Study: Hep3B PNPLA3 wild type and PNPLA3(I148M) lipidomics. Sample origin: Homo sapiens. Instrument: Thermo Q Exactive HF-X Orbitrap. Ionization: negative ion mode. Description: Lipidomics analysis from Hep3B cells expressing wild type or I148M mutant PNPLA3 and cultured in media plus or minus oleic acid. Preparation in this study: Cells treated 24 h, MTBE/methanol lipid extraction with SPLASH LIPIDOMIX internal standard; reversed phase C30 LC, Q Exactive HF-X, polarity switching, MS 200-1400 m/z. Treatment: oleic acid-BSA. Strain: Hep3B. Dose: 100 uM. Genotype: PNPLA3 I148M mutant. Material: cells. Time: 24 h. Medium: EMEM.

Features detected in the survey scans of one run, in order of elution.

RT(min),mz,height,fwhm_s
12.98,303.233,2.1e5,6
12.98,481.332,1.7e5,26
13.00,773.776,4.1e5,8
13.00,761.384,4.1e5,8
13.00,709.647,3.6e5,19
13.00,850.501,3.2e5,9
13.01,473.282,1.9e5,14
13.01,1544.097,1.7e5,5
13.03,913.581,3.8e5,5
13.03,1484.069,3.5e5,9
13.03,834.481,1.6e5,7
13.04,791.554,4.1e5,13
13.04,766.389,1.8e5,4
13.06,652.513,2.5e5,4
13.06,664.515,2.4e5,9
13.06,784.511,2.3e5,7
13.06,775.592,1.5e5,10
13.06,727.647,1.4e5,7
13.06,702.589,9.5e4,6
13.07,771.573,2.9e5,20
13.07,719.533,2.0e5,5
13.07,649.514,1.9e5,24
13.07,1580.157,1.6e5,3
13.07,207.648,8.6e4,10
13.08,826.561,2.3e5,13
13.08,828.576,2.0e5,34
13.08,1140.726,9.1e4,7
13.08,944.572,6.7e4,17
13.08,496.482,6.2e4,7
13.10,843.539,2.9e5,7
13.10,1327.812,1.9e5,6
13.10,214.135,1.8e5,142
13.10,856.530,1.6e5,19
13.10,817.575,9.0e4,14
13.10,701.514,6.5e4,9
13.11,704.523,1.6e5,10
13.11,813.550,9.4e4,17
13.11,928.530,9.2e4,4
13.13,777.613,3.9e5,14
13.13,847.584,8.1e4,14
13.13,866.582,7.5e4,10
13.14,1590.167,1.3e5,15
13.14,804.488,1.2e5,16
13.14,711.521,8.7e4,5
13.14,831.504,7.8e4,14
13.14,761.517,7.2e4,17
13.14,280.983,6.8e4,40
13.14,802.614,6.3e4,9
13.14,787.533,5.1e4,26
13.16,1616.184,1.3e5,10
13.16,822.566,6.6e4,13
13.16,837.612,6.2e4,11
13.17,846.548,8.8e4,25
13.17,772.577,8.5e4,16
13.17,705.527,7.3e4,7
13.17,898.522,5.8e4,3
13.17,201.144,4.9e4,17
13.17,426.404,4.7e4,8
13.19,966.566,2.2e5,25
13.19,960.551,1.4e5,24
13.19,940.486,1.1e5,10
13.19,511.473,7.7e4,42
13.19,216.879,6.6e4,16
13.20,900.585,1.7e5,26
13.20,826.501,1.1e5,12
13.20,838.598,1.0e5,18
13.20,821.567,1.0e5,16
13.20,742.903,9.3e4,8
13.20,831.025,7.5e4,6
13.22,878.514,3.5e5,9
13.22,1379.842,3.1e5,7
13.22,872.498,2.5e5,10
13.22,1486.084,1.3e5,6
13.22,1530.139,1.3e5,10
13.22,863.566,1.1e5,10
13.22,344.979,7.5e4,78
13.22,825.634,5.9e4,13
13.22,1504.121,5.9e4,11
13.22,242.176,5.2e4,15
13.22,645.151,5.1e4,10
13.22,800.498,4.8e4,4
13.23,212.979,2.8e5,298
13.23,750.545,2.1e5,9
13.23,748.471,8.6e4,9
13.23,812.585,7.6e4,18
13.23,1597.121,7.2e4,13
13.23,737.672,6.3e4,6
13.23,311.223,5.3e4,24
13.23,474.286,5.1e4,10
13.23,848.589,4.7e4,19
13.24,839.563,9.5e4,18
13.24,736.679,8.7e4,8
13.24,829.583,7.7e4,11
13.26,1192.756,3.1e5,8
13.26,1480.890,2.8e5,6
13.26,946.502,9.9e4,10
13.26,914.552,6.9e4,17
13.26,1008.472,6.8e4,8
13.26,1017.839,5.1e4,11
13.26,968.572,4.8e4,17
13.26,1014.488,4.6e4,8
13.26,765.527,4.6e4,14
13.26,764.608,4.5e4,8
13.27,915.599,2.6e5,6
13.27,803.566,2.3e5,54
13.27,762.600,1.9e5,30
13.27,853.645,1.8e5,18
13.27,940.551,1.4e5,26
13.27,840.575,1.4e5,13
13.27,425.400,1.3e5,50
13.27,1097.861,1.2e5,13
13.27,869.562,1.1e5,8
13.27,820.566,7.0e4,13
13.27,868.608,4.6e4,21
13.27,827.510,4.4e4,7
13.27,248.953,4.1e4,11
13.27,853.579,4.1e4,20
13.29,838.559,2.0e5,16
13.29,800.562,9.4e4,12
13.29,736.585,6.7e4,18
13.29,901.587,6.2e4,17
13.30,650.517,7.8e4,19
13.30,843.593,6.2e4,23
13.30,207.088,5.9e4,21
13.30,1002.521,4.5e4,16
13.32,622.541,1.0e5,8
13.32,811.579,1.0e5,15
13.32,763.604,9.1e4,17
13.32,690.530,8.6e4,6
13.33,1025.555,6.4e4,4
13.33,657.475,4.6e4,13
13.33,831.043,4.3e4,7
13.33,1102.540,4.1e4,21
13.35,957.570,1.9e5,7
13.35,842.590,9.1e4,14
13.35,219.878,5.4e4,24
13.35,686.574,4.9e4,10
13.35,808.586,4.7e4,12
13.36,829.596,1.7e5,10
13.36,777.636,1.2e5,11
13.36,910.521,6.6e4,4
13.36,220.877,5.1e4,8
13.38,842.533,2.0e5,6
13.38,862.597,1.9e5,15
13.38,1034.554,8.6e4,21
13.38,822.528,7.0e4,9
13.38,1269.750,6.1e4,5
13.39,827.593,2.2e5,7
13.39,1218.733,5.9e4,6
13.42,1353.825,2.8e5,8
13.42,873.669,8.5e4,11
13.42,1421.813,4.4e4,6
13.42,1104.743,4.3e4,5
13.43,1454.873,5.6e4,5
13.47,1030.705,2.7e5,7
13.47,723.485,6.8e4,8
13.47,1166.745,4.1e4,8
13.48,904.620,2.5e5,7
13.48,655.496,1.2e5,8
13.48,786.611,4.4e4,13
13.51,704.524,2.3e5,7
13.51,860.562,9.9e4,7
13.51,1078.725,6.7e4,6
13.51,1192.717,6.6e4,6
13.52,674.513,1.7e5,7
13.52,877.582,5.8e4,8
13.56,1066.673,2.3e5,8
13.56,862.558,1.5e5,12
13.56,1251.793,9.6e4,7
13.57,915.598,2.3e5,7
13.57,610.542,1.6e5,6
13.57,892.531,6.5e4,12
13.59,846.614,3.3e5,21
13.59,568.531,2.2e5,5
13.59,824.542,1.9e5,11
13.59,687.522,1.5e5,7
13.59,941.612,6.6e4,5
13.59,784.585,5.4e4,28
13.59,1517.132,5.1e4,9
13.59,678.530,4.4e4,9
13.60,874.609,3.3e5,8
13.60,860.546,1.8e5,6
13.60,899.515,1.2e5,8
13.60,866.516,9.3e4,11
13.60,598.542,5.2e4,9
13.60,843.650,4.8e4,14
13.60,1554.146,4.7e4,11
13.60,302.832,4.3e4,9
13.62,798.527,3.6e5,10
13.62,1464.893,2.0e5,6
13.62,774.803,9.0e4,8
13.62,762.383,8.5e4,6
13.62,1542.148,8.4e4,7
13.62,860.497,6.8e4,6
13.62,1529.134,6.7e4,5
13.62,948.550,6.2e4,15
13.62,510.498,5.1e4,16
13.62,761.605,4.9e4,16
13.62,768.929,4.7e4,6
13.62,1562.113,4.2e4,5
13.63,1538.119,1.3e5,5
13.63,966.501,1.1e5,10
13.63,852.516,1.0e5,7
13.63,882.545,9.8e4,9
13.63,1244.751,8.8e4,8
13.63,768.164,8.0e4,8
13.63,863.562,6.3e4,13
13.63,1500.101,5.2e4,8
13.63,1560.100,4.3e4,5
13.63,920.504,4.1e4,7
13.65,904.531,3.0e5,10
13.65,898.514,2.2e5,8
13.65,841.648,2.1e5,22
13.65,972.519,9.6e4,9
13.65,1034.488,5.9e4,10
13.65,1004.690,5.4e4,8
13.65,867.518,5.2e4,10
13.65,768.966,5.1e4,5
13.65,1040.505,4.6e4,13
13.66,886.581,3.8e5,23
13.66,912.596,1.3e5,19
13.66,611.490,8.1e4,7
13.66,214.484,8.0e4,20
13.66,1130.756,4.8e4,7
13.66,283.192,4.2e4,22
13.68,950.609,6.6e4,13
13.68,297.243,5.4e4,14
13.68,980.582,4.3e4,15
13.68,329.233,4.3e4,35
13.68,215.129,4.3e4,59
13.69,793.580,2.8e5,14
13.69,924.595,1.5e5,49
13.69,954.568,9.6e4,25
13.69,878.599,5.5e4,5
13.69,992.584,4.7e4,15
13.69,211.097,4.4e4,20
13.70,236.105,7.9e4,18
13.70,713.539,7.4e4,6
13.70,988.693,7.2e4,8
13.70,808.577,5.6e4,8
13.70,748.618,5.2e4,8
13.70,269.212,5.0e4,23
13.72,637.505,4.1e5,6
13.72,527.467,8.9e4,25
13.72,482.466,7.9e4,16
13.72,294.179,7.7e4,12
13.72,397.369,7.6e4,56
13.72,523.510,7.2e4,22
13.72,411.384,6.8e4,30
13.72,221.154,6.6e4,21
13.72,1253.754,5.3e4,9
13.72,485.420,4.6e4,13
13.73,439.416,2.5e5,56
13.73,681.512,1.8e5,8
13.73,468.450,9.4e4,25
13.73,1367.841,9.3e4,8
13.73,749.500,8.3e4,9
13.73,499.436,7.1e4,33
13.73,555.498,6.7e4,18
13.73,680.515,5.6e4,5
13.73,277.145,5.5e4,21
13.73,903.598,5.1e4,6
13.73,288.937,5.0e4,39
13.73,513.451,4.3e4,19
13.75,537.525,5.7e4,27
13.75,1022.554,4.4e4,27
13.75,551.541,4.1e4,43
13.76,818.536,1.2e5,7
13.76,888.581,8.0e4,14
13.76,829.581,7.5e4,31
13.78,818.524,8.0e4,8
13.78,1180.758,7.5e4,7
13.78,886.522,5.9e4,7
13.80,908.639,3.5e5,26
13.80,956.611,8.2e4,7
13.80,891.681,7.7e4,10
13.80,815.634,6.3e4,10
13.80,1399.868,6.2e4,7
13.80,703.547,4.4e4,14
13.82,838.597,2.7e5,20
13.82,848.543,1.7e5,7
13.82,594.547,1.4e5,7
13.82,868.606,8.5e4,22
13.82,1082.696,6.4e4,6
13.82,662.534,5.6e4,6
13.84,1438.879,2.1e5,6
13.84,840.573,1.7e5,13
13.84,962.679,1.6e5,6
13.84,866.589,1.5e5,18
13.84,1480.890,6.9e4,7
13.84,1248.310,6.0e4,9
13.84,916.531,5.8e4,6
13.84,1247.309,4.7e4,10
13.85,600.513,3.7e5,6
13.85,627.532,3.4e5,6
13.85,636.558,1.6e5,8
13.85,1218.734,9.0e4,6
13.85,724.520,5.9e4,7
13.85,1104.741,5.7e4,5
13.85,725.523,4.6e4,5
13.87,694.600,4.8e4,7
13.89,783.572,1.0e5,13
13.89,704.546,1.0e5,8
13.89,869.610,4.9e4,14
13.90,888.678,5.7e4,6
13.92,304.914,8.8e4,46
13.92,1277.809,7.2e4,7
13.93,228.905,1.1e5,16
13.93,310.931,9.8e4,60
13.93,707.529,6.2e4,7
13.95,775.514,6.9e4,5
13.95,1227.739,4.2e4,8
13.96,316.948,8.0e4,33
13.96,212.910,7.3e4,22
13.98,232.986,1.1e5,29
13.98,378.918,6.4e4,33
13.98,1303.786,5.7e4,5
13.98,1341.824,5.7e4,13
13.99,329.033,1.7e5,32
13.99,241.996,8.7e4,41
13.99,692.546,5.5e4,7
13.99,219.878,5.4e4,26
13.99,674.485,4.4e4,35
13.99,624.558,4.3e4,7
13.99,595.325,4.0e4,27
14.01,384.935,1.6e5,27
14.01,868.653,1.3e5,7
14.01,226.966,1.1e5,60
14.01,300.096,1.0e5,28
14.01,858.581,7.1e4,16
14.01,718.539,7.0e4,10
14.01,870.622,6.4e4,23
14.01,647.466,5.5e4,46
14.02,821.591,4.1e5,6
14.02,271.016,1.7e5,20
14.04,988.695,3.1e5,7
14.04,904.620,1.7e5,7
14.04,742.632,6.1e4,28
14.04,236.930,6.0e4,46
14.04,843.592,5.1e4,25
14.04,204.940,4.9e4,28
14.04,657.475,4.8e4,27
14.05,299.919,1.6e5,29
14.05,753.577,1.4e5,13
14.05,359.071,4.3e4,20
14.07,685.589,1.7e5,15
14.07,1159.719,9.4e4,8
14.07,264.934,8.5e4,34
14.07,924.529,8.4e4,7
14.07,1126.748,6.7e4,7
14.07,998.534,6.3e4,9
14.07,714.545,5.2e4,12
14.07,992.517,4.7e4,8
14.07,629.443,4.3e4,27
14.08,662.573,3.9e5,6
14.08,730.564,2.9e5,5
14.08,930.546,1.4e5,8
14.08,917.613,1.2e5,7
14.08,811.581,8.1e4,23
14.08,719.586,5.8e4,43
14.08,1097.860,4.3e4,17
14.08,914.640,4.2e4,7
14.10,859.584,1.2e5,18
14.10,735.582,1.1e5,71
14.10,912.572,9.8e4,6
14.10,752.561,7.0e4,9
14.10,737.581,5.9e4,26
14.10,250.964,5.7e4,45
14.10,650.517,5.0e4,21
14.12,972.518,9.4e4,6
14.12,1034.488,4.8e4,10
14.12,326.188,4.5e4,59
14.12,486.997,4.4e4,30
14.12,1102.476,4.0e4,6
14.13,1397.852,4.0e5,7
14.13,904.531,2.3e5,8
14.13,1096.857,1.2e5,16
14.13,817.616,9.9e4,17
14.13,966.501,7.3e4,7
14.13,1040.505,5.3e4,8
14.13,812.586,5.1e4,9
14.14,898.514,1.1e5,7
14.14,778.636,8.1e4,22
14.14,222.878,7.7e4,25
14.14,233.930,6.2e4,73
14.14,882.543,5.4e4,7
14.14,220.877,5.3e4,27
14.14,1075.884,5.1e4,17
14.14,1465.839,5.0e4,4
14.14,852.517,4.7e4,5
14.14,232.931,4.4e4,28
14.16,1024.661,3.3e5,8
14.16,1351.845,1.8e5,7
14.16,932.639,9.4e4,13
14.16,865.578,7.3e4,6
14.16,802.598,5.5e4,12
14.16,750.533,4.7e4,10
14.16,959.595,4.3e4,7
14.16,221.879,4.1e4,16
14.17,407.169,5.9e4,29
